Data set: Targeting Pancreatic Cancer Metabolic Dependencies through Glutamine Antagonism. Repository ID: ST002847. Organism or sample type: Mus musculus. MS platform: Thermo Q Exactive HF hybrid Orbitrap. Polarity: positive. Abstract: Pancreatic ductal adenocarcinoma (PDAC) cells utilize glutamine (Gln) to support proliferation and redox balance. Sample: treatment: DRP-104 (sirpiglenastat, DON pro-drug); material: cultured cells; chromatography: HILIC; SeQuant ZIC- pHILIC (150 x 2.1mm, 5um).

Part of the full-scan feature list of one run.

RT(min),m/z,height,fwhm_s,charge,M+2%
3.37,428.049,6.6e4,21,-,-
3.37,383.987,6.5e4,40,-,-
3.37,237.910,5.8e4,9,-,-
3.37,165.112,5.4e4,25,-,-
3.37,228.123,5.4e4,19,-,-
3.37,170.117,5.3e4,28,-,-
3.37,705.559,5.1e4,63,-,-
3.37,380.172,4.9e4,22,-,-
3.37,285.242,3.7e4,27,-,-
3.39,121.873,1.8e5,11,-,-
3.39,77.996,1.6e5,13,-,-
3.39,298.273,1.2e5,42,-,-
3.39,149.074,1.2e5,20,-,-
3.39,795.628,8.9e4,25,-,-
3.39,776.605,6.2e4,53,-,-
3.39,784.618,5.3e4,63,-,-
3.39,731.604,4.7e4,30,-,-
3.39,771.571,4.5e4,44,-,-
3.39,627.533,4.2e4,22,-,-
3.41,213.095,2.1e5,33,-,-
3.41,215.094,1.1e5,63,-,-
3.41,815.692,1.0e5,85,-,-
3.41,190.065,8.1e4,23,-,-
3.41,259.981,7.7e4,19,-,-
3.41,214.101,6.6e4,17,-,-
3.41,261.126,6.4e4,20,-,-
3.41,121.824,5.5e4,9,-,-
3.41,403.939,5.3e4,31,-,-
3.41,628.600,5.2e4,68,-,-
3.41,311.257,4.4e4,54,-,-
3.41,414.326,4.0e4,18,-,-
3.41,563.537,3.8e4,22,-,-
3.41,487.227,3.5e4,14,-,-
3.41,741.560,3.3e4,10,-,-
3.43,77.993,1.3e5,5,-,-
3.43,487.399,1.2e5,63,-,-
3.43,227.175,1.1e5,35,-,-
3.43,613.557,6.1e4,54,-,-
3.43,96.064,6.0e4,43,-,-
3.43,204.069,5.3e4,22,-,-
